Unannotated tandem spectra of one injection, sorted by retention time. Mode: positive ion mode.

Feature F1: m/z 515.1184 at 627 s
177.0540; 23
267.1568; 108
353.1386; 24
411.2001; 28
429.2098; 269
471.2205; 999
471.2997; 22

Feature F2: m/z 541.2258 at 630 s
84.0442; 49
131.9565; 62
187.1483; 51
189.0562; 53
205.0495; 115
293.1722; 999
297.0740; 60
298.7877; 53
311.0923; 102
319.0977; 83
321.0766; 301
329.1039; 59
361.1077; 177
363.0877; 88
387.0875; 120
388.9824; 57
405.0963; 221
439.0849; 71
479.1101; 105
523.1025; 228

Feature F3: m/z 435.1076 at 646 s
137.0234; 24
168.8205; 8
193.0490; 28
241.0491; 167
242.0553; 13
269.0431; 11
270.0519; 122
278.1946; 9
282.0519; 155
309.0764; 14
335.0548; 12
352.0600; 10
359.0923; 9
375.0864; 12
389.1020; 10
402.0713; 13
403.0813; 103
407.1122; 10
419.0758; 37
420.0836; 39
435.1073; 999

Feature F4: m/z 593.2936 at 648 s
177.0956; 32
272.8052; 36
306.8512; 38
507.2920; 68
549.3033; 594
575.2850; 40
591.0315; 36
593.2931; 999

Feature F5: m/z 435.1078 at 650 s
111.9683; 47
162.1897; 45
180.0856; 44
193.0489; 50
241.0493; 131
270.0536; 109
277.2185; 46
282.0523; 184
291.1205; 43
403.0819; 71
407.1502; 104
419.0765; 55
435.1075; 999

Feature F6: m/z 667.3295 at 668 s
145.8176; 23
147.0433; 999
164.8339; 25
177.0894; 27
211.0753; 26
233.0941; 31
251.1042; 29
487.4563; 29
505.2766; 816
667.3286; 87

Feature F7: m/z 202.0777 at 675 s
105.0697; 46
119.0847; 32
133.1001; 27
143.0251; 999
147.1168; 34

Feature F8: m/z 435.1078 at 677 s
223.0476; 25
241.0253; 25
241.0491; 153
270.0518; 127
278.1101; 26
282.0520; 136
403.0800; 83
435.1069; 999

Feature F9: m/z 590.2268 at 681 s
94.8618; 37
122.0269; 74
127.0377; 52
159.0284; 67
165.0916; 69
169.0696; 41
184.0855; 45
197.0627; 999
221.1538; 45
253.1249; 201
269.0841; 407
286.1104; 420
531.7814; 45

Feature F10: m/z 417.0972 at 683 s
105.1009; 56
362.0555; 65
402.0719; 249
417.0967; 999

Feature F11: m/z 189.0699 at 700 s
80.3151; 30
105.0696; 33
109.5259; 27
119.0855; 39
173.4888; 51
173.5034; 278
173.5206; 156
173.5459; 31
189.0699; 999

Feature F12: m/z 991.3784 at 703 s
175.1479; 99
245.0627; 72
289.0528; 999
463.1941; 65
507.1837; 120

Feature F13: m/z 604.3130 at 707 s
80.9275; 32
227.0524; 42
244.1181; 55
271.0423; 278
283.1995; 41
289.0528; 82
327.1907; 52
346.1405; 48
347.1401; 51
357.2034; 999
413.1805; 40
458.2586; 94
531.2563; 69
561.2654; 111
575.2511; 81

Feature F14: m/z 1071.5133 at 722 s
218.7878; 21
271.0411; 26
299.1974; 94
302.9208; 20
341.2024; 31
443.2407; 32
461.2500; 149
485.2582; 29
503.1753; 32
503.2614; 999
547.2507; 619
583.6543; 25

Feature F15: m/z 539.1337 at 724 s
201.7781; 41
208.1379; 30
243.8199; 43
246.0052; 33
255.0653; 380
262.2128; 39
271.0591; 90
285.0755; 857
361.0710; 140
371.0896; 41
388.0898; 40
399.0861; 999
400.0945; 793
456.7327; 34

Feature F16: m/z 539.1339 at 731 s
142.9706; 39
269.0805; 999
269.1061; 21
271.0595; 197
297.2843; 34
297.7185; 37
399.0862; 829
400.0941; 776
402.0628; 38
539.1267; 486

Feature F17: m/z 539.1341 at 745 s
150.1629; 21
184.9178; 25
255.0650; 418
285.0755; 875
387.0841; 28
388.0943; 30
399.0859; 999
400.0941; 862
539.1317; 456

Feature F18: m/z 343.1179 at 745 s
94.8626; 52
103.9966; 45
153.0547; 51
157.1008; 52
181.0854; 152
199.1482; 158
209.0798; 222
285.0755; 999
325.1076; 519
343.1162; 74

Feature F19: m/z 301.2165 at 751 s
130.9125; 22
165.9063; 20
204.1744; 999
232.2055; 102

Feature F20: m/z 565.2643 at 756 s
99.0913; 35
127.0385; 42
133.0997; 29
147.1163; 44
149.1318; 26
161.1329; 27
173.1319; 52
189.1635; 34
197.1316; 26
225.1636; 52
227.1784; 130
229.1936; 83
243.2097; 76
253.1942; 124
271.2044; 195
275.2000; 28
289.2173; 48
340.0042; 133
383.0466; 999

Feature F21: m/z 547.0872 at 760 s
147.0435; 51
226.1190; 28
257.0434; 212
263.0299; 24
263.0547; 999
282.1003; 29
547.0867; 825

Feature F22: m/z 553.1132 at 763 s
158.8432; 40
184.0730; 90
271.0602; 81
315.9486; 41
343.0584; 79
361.0707; 268
389.0670; 38
455.0735; 65
515.3311; 40
535.0998; 65
553.1128; 999

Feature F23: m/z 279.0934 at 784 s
120.1016; 21
201.0460; 118
219.0319; 31
219.0568; 999
219.0814; 22
279.0934; 700

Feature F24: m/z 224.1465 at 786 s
80.9997; 143
89.0921; 34
95.0154; 999
96.9947; 130
97.0465; 62
101.0554; 34
105.0361; 49
113.0255; 34
115.0567; 102
133.0674; 495
149.0624; 111
149.9998; 87
151.0784; 42
153.0004; 44
155.9748; 43

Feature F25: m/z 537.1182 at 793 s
130.9010; 28
184.0725; 206
185.0753; 44
255.0653; 99
269.0843; 30
281.2951; 42
282.2786; 216
317.0801; 48
327.0609; 59
345.0758; 203
439.0803; 84
509.1244; 41
519.1055; 83
537.1171; 999

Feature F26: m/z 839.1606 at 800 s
200.0871; 51
642.3557; 55
655.1003; 69
667.1225; 323
669.0978; 62
685.1333; 220
785.1488; 70
803.1385; 999
821.1185; 58

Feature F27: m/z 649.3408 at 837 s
187.9527; 41
285.9638; 32
300.3281; 35
354.8347; 34
487.2870; 332
649.3398; 999

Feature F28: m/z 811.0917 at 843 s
99.0908; 79
134.8369; 45
340.0054; 76
397.0627; 999
399.7509; 48
441.0536; 320
742.9860; 50

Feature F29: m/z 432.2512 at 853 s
83.0486; 29
175.0150; 255
227.0458; 20
231.0776; 101
275.0677; 170
331.1304; 999
387.1943; 44

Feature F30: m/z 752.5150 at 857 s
294.1883; 25
295.1927; 24
303.1892; 39
376.2592; 395
377.2626; 999
378.2652; 844
379.2678; 366
396.2722; 33

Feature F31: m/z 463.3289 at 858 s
88.0752; 91
98.9838; 131
198.8724; 49
321.3220; 47
376.2592; 999
384.0409; 47
446.0990; 47

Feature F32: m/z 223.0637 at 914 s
81.0615; 127
173.5139; 999
209.0127; 169

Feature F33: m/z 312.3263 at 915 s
88.0758; 82
102.0914; 59
121.9159; 46
200.1587; 52
312.3274; 999

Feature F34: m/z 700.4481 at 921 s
137.1313; 68
239.2368; 267
285.1047; 52
313.2738; 999
351.2926; 67
374.6648; 60
396.7480; 61
527.1072; 62

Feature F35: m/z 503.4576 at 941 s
123.1163; 305
338.4159; 33
364.3218; 272
430.3681; 999
503.4564; 202

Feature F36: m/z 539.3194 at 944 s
128.9107; 21
203.0520; 30
274.7784; 18
281.2947; 33
282.2786; 162
283.2820; 359
284.2850; 180
300.3107; 20
539.3188; 999

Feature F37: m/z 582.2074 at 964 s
281.2946; 180
282.2789; 999
285.0096; 98
299.3037; 132
303.2090; 64
355.0690; 120
374.8590; 65
515.2394; 70

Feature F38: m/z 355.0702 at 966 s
91.0568; 556
266.9986; 58
268.9783; 219
285.0098; 999
285.0461; 52
303.0204; 150
308.8988; 53

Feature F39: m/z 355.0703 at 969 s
81.0692; 33
91.0569; 444
99.1194; 33
101.9055; 34
266.9980; 34
268.9785; 192
284.9822; 24
285.0097; 999
303.0195; 106
308.8988; 45
329.0189; 34

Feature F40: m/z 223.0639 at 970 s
110.0705; 872
111.0912; 742
138.1022; 719
140.0830; 682
195.1478; 685
209.0117; 999

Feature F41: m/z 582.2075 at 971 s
108.9829; 60
126.1018; 55
218.8972; 68
281.2955; 204
282.2788; 999
285.0092; 79
299.3047; 201
355.0697; 187
363.0980; 66
473.7935; 61

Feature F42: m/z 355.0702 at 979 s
91.0568; 519
178.9646; 26
240.2706; 42
250.2531; 31
267.0006; 59
268.9785; 224
285.0096; 999
285.0459; 39
300.0153; 27
303.0197; 119
324.1948; 29
335.0601; 30

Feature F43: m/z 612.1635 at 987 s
91.0568; 35
141.0279; 37
190.1348; 43
194.8223; 40
223.0633; 180
225.0422; 203
253.1288; 35
256.9975; 30
281.0509; 107
283.0308; 38
285.0093; 128
299.0615; 999
318.1559; 34
320.9496; 32
331.2788; 29
355.0700; 327

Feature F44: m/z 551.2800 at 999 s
90.0188; 46
104.9917; 53
160.9816; 171
211.0577; 44
221.0019; 54
232.0712; 35
251.0506; 70
282.2775; 40
301.2110; 254
491.2590; 133
533.2692; 227
551.2802; 999

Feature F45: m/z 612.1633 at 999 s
86.0146; 38
223.0638; 247
225.0423; 240
281.0512; 117
285.0095; 152
299.0616; 999
355.0702; 291

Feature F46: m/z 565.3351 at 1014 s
162.1038; 39
282.2786; 188
310.3099; 208
565.3344; 999

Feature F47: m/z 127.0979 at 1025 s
83.0597; 88
86.0595; 211
110.0710; 84
111.0912; 999

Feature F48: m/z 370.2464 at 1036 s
81.7418; 52
121.0435; 54
124.0863; 999
148.5157; 100
173.5042; 169
293.7242; 55

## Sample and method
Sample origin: Sorghum bicolor
Mass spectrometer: Orbitrap Fusion
Preparation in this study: Roots ground under dry ice, methanol-chloroform-water extraction, polar phase concentrated 5x; Acquity HSS T3 UPLC, water/acetonitrile with formic acid, Orbitrap Fusion, positive ESI, data-dependent HCD MS2.
Sample: material: root; strain: accession PI29; method: HSS T3 reversed-phase LC, positive ESI, Orbitrap Fusion
Data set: Sorghum Root Metabolomics
MassIVE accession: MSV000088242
